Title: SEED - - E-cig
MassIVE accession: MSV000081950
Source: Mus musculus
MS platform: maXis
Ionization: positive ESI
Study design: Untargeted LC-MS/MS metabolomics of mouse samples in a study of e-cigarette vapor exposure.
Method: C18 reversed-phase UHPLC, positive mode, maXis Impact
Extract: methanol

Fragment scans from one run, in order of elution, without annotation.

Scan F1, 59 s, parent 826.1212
622.0287 100; 188.0706 26; 623.0321 11; 205.0968 11; 189.0745 3;
624.0317 3; 540.0063 2; 206.1030 2

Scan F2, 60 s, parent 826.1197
622.0287 100; 188.0714 25; 205.0958 15; 623.0288 14; 624.0276 3;
189.0700 3

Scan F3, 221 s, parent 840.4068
480.2777 100; 462.2673 56; 481.2806 28; 463.2701 16; 498.2881 15;
126.0211 13; 337.2530 12; 355.2627 10; 482.2793 9; 516.2988 7;
464.2687 5; 499.2920 5; 338.2552 3; 373.2743 3; 356.2671 2;
319.2411 2; 517.3024 2; 208.0643 2; 450.2679 2; 483.2826 2;
161.1313 1; 159.1157 1

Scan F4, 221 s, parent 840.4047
480.2780 100; 462.2679 59; 481.2803 30; 126.0210 19; 337.2524 18;
463.2712 18; 498.2882 15; 355.2638 10; 482.2786 7; 516.2980 5;
499.2927 5; 464.2700 5; 338.2556 4; 373.2738 3; 319.2420 3;
450.2656 3; 208.0631 3; 356.2655 3; 161.1315 2; 483.2761 2;
517.3036 2; 159.1172 2

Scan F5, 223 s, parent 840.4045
480.2783 100; 462.2674 38; 481.2813 30; 126.0211 17; 498.2891 13;
463.2710 11; 337.2531 11; 355.2640 9; 482.2799 8; 499.2925 4;
516.2994 3; 464.2682 3; 338.2553 2; 356.2665 2; 319.2414 2;
450.2665 2; 208.0635 1; 483.2820 1; 161.1321 1; 500.2892 1;
373.2741 1

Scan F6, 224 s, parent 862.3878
347.0951 100; 538.2810 32; 862.3868 19; 348.0986 14; 480.2778 12;
502.2601 12; 520.2695 12; 539.2848 9; 365.1047 8; 700.3331 7;
481.2801 5; 503.2654 4; 462.2683 4; 349.0989 4; 148.0037 4;
521.2699 4; 482.2793 4; 701.3392 3; 540.2809 3; 484.2542 2;
126.0198 2; 463.2759 2

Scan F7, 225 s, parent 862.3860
347.0950 100; 538.2802 29; 348.0983 14; 520.2693 13; 536.2623 12;
862.3920 11; 502.2595 11; 365.1052 11; 539.2798 10; 860.3653 8;
700.3297 7; 521.2725 5; 503.2635 5; 518.2515 5; 848.3339 4;
148.0055 3; 481.2836 3; 537.2673 3; 732.2638 3; 701.3401 3;
480.2755 3; 540.2801 3

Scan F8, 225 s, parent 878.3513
876.3361 100; 878.3512 81; 347.0939 5; 862.3848 3; 861.3824 3

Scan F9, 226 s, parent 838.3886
496.2721 100; 497.2757 30; 478.2612 25; 126.0215 14; 353.2472 12;
460.2509 11; 480.2767 10; 371.2581 9; 498.2739 8; 479.2645 8;
335.2364 7; 514.2842 6; 462.2647 5; 461.2561 4; 354.2502 4;
450.2699 2; 515.2869 2; 372.2589 2; 337.2504 2; 481.2806 2;
208.0663 2; 463.2679 1

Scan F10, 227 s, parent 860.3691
347.0949 100; 536.2659 61; 860.3715 27; 537.2707 20; 518.2527 20;
698.3140 15; 538.2670 10; 348.0987 10; 411.2491 7; 699.3243 6;
519.2613 5; 148.0051 4; 520.2699 4; 498.2726 3; 496.2706 3;
365.1105 3; 497.2787 3; 522.2795 3; 700.3174 3; 464.2835 2;
478.2667 2; 462.2711 2

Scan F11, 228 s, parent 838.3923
496.2729 100; 497.2751 30; 478.2627 26; 126.0214 14; 460.2509 10;
498.2751 9; 353.2465 8; 462.2652 8; 371.2593 7; 335.2371 6;
479.2632 6; 480.2757 6; 514.2860 4; 461.2552 3; 499.2739 3;
464.2772 2; 372.2590 2; 463.2691 2; 337.2536 2; 450.2701 1;
481.2775 1; 336.2380 1

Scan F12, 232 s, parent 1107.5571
439.3579 100; 421.3474 72; 457.3686 45; 440.3614 29; 163.0594 28;
422.3509 27; 141.0163 18; 458.3730 16; 145.0481 16; 441.3630 11;
133.0479 9; 381.3148 8; 423.3584 8; 553.3917 8; 159.0266 8;
127.0387 7; 295.1025 7; 615.3954 7; 571.4000 7; 177.0380 6;
597.3777 6; 259.0809 6

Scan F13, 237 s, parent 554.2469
554.2463 100; 536.2356 25; 537.2377 8; 518.2263 8; 500.2131 2;
519.2348 2; 538.2427 2; 545.2404 1; 520.2242 1; 539.2444 1;
501.2080 1; 494.2265 1; 148.0024 1; 480.2767 1; 462.2633 1;
524.2417 1; 546.2368 1

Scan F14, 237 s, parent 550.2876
536.2336 100; 518.2250 22; 537.2352 12; 500.2141 8; 545.2459 7;
207.1119 6; 524.2339 5; 519.2345 5; 494.2208 4; 545.7377 4;
527.2275 4; 120.0763 3

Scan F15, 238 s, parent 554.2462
554.2458 100; 536.2351 26; 518.2245 9; 537.2401 6; 500.2100 2;
538.2369 2; 519.2269 2; 552.2261 2; 520.2187 1; 494.2285 1;
146.0563 1; 545.2380 1; 545.7386 1; 476.2062 1; 527.2451 1;
501.2132 1; 120.0798 1; 524.2349 1

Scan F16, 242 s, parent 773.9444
480.2778 100; 462.2661 51; 126.0211 29; 481.2813 29; 337.2524 21;
355.2632 15; 463.2714 15; 498.2891 12; 482.2762 9; 338.2557 5;
319.2431 5; 464.2684 4; 356.2662 3; 450.2680 3; 208.0641 3;
499.2901 3; 314.1432 3; 159.1153 3; 161.1315 3; 128.0181 2;
483.2796 2; 373.2750 2

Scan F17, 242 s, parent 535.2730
148.0032 100; 502.2598 29; 126.0215 20; 520.2678 15; 462.2683 12;
480.2770 12; 337.2516 12; 518.2255 12; 413.2659 11; 355.2612 9;
395.2560 9; 484.2466 9; 521.2693 6; 503.2627 5; 463.2733 5;
519.2259 4; 159.1156 4; 208.0614 4; 481.2826 4; 161.1320 3;
319.2419 3; 500.2158 2

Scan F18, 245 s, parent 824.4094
464.2830 100; 480.2774 32; 465.2861 29; 482.2902 17; 498.2873 15;
481.2780 7; 466.2847 7; 126.0217 6; 355.2628 6; 339.2679 6;
499.2921 4; 462.2677 4; 483.2925 4; 175.1478 3; 337.2522 3;
500.3023 3; 344.1433 3; 201.1608 3; 208.0638 3; 161.1321 2;
384.2192 2; 302.1407 2

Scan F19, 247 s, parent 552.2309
552.2300 100; 536.2631 7; 534.2125 6; 148.0053 5; 518.2505 4;
537.2255 4; 536.2281 4; 500.2351 4

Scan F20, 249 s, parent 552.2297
552.2308 100; 534.2192 6; 524.2348 3; 543.2311 2; 543.7286 2;
535.2281 2; 536.2349 1; 517.2092 1; 544.2224 1; 537.2308 1;
506.2340 1; 516.2139 1; 518.2223 1

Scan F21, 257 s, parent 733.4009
355.2641 100; 373.2731 50; 374.2769 22; 356.2655 21; 163.0599 16;
145.0488 12; 337.2543 7; 391.2834 5; 159.1158 5; 91.0377 4;
338.2585 3; 127.0386 3; 357.2696 3; 375.2806 3; 147.1153 3;
207.1379 3; 213.1610 2; 343.2610 2; 145.1052 2; 161.1327 2;
97.0275 2; 173.1319 2

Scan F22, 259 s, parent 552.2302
552.2303 100; 549.3997 6; 549.2888 4; 450.6562 4; 534.2197 4;
536.2314 4

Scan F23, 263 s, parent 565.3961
565.3980 100; 562.4538 19; 554.2468 15; 516.1810 14; 546.2484 13;
563.4619 12; 534.2003 11; 562.2598 6; 550.2027 6; 514.1840 5;
538.2474 5; 552.2032 5; 555.2646 5; 524.2440 5; 353.2486 5;
533.1865 5; 494.3373 4; 547.2514 4; 563.3038 4; 546.7529 4

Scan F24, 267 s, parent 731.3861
389.2696 100; 353.2473 92; 407.2795 89; 371.2588 79; 390.2717 31;
354.2524 22; 408.2844 21; 335.2357 19; 372.2611 18; 343.2624 17;
355.2587 5; 344.2649 5; 163.0603 5; 373.2688 4; 391.2761 4;
145.0511 4; 157.1008 4; 317.2252 4; 341.2460 4; 409.2860 4;
159.1158 3; 336.2426 3

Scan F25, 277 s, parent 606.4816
606.4832 100; 128.1051 12; 588.4716 11; 570.4655 10; 589.4774 4

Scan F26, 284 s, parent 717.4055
357.2790 100; 358.2828 29; 163.0593 15; 355.2631 9; 373.2738 8;
145.0483 7; 391.2861 6; 339.2683 5; 161.1324 5; 359.2873 4;
221.1517 4; 127.0371 3; 91.0394 3; 374.2758 3; 275.2000 3;
135.1157 3; 175.1476 3; 247.1697 3; 243.2116 2; 164.0611 2;
215.1780 2; 189.1637 2

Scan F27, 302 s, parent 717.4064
357.2784 100; 358.2821 25; 163.0599 12; 145.0487 6; 175.1487 4;
339.2689 4; 375.2913 3; 359.2871 3; 275.2010 3; 91.0378 3;
195.1391 3; 161.1332 2; 340.2672 2; 189.1659 2; 215.1752 2;
85.0252 1; 127.0363 1; 163.1469 1; 376.2939 1; 404.2167 1;
149.1325 1; 261.1749 1

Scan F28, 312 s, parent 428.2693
355.2628 100; 356.2666 27; 411.2206 12; 213.1628 7; 245.1533 7;
373.2725 6; 227.1792 5; 199.1471 5; 159.1158 5; 337.2528 4;
145.0998 4; 412.2257 4; 357.2696 4; 247.1681 4; 147.1151 3;
393.2094 3; 254.2023 3; 261.1847 3; 273.1851 3; 107.0848 3;
255.2083 3; 227.1428 3

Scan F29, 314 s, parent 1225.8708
373.2741 100; 355.2635 55; 374.2775 25; 817.5828 24; 356.2669 14;
818.5867 12; 391.2846 8; 799.5725 7; 800.5751 4; 375.2800 3;
819.5892 3; 781.5615 2; 392.2879 2; 357.2700 2; 337.2527 1;
782.5651 1

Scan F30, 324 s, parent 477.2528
449.2584 100; 431.2474 36; 450.2628 26; 432.2511 12; 413.2371 10;
395.2278 4; 467.2715 4
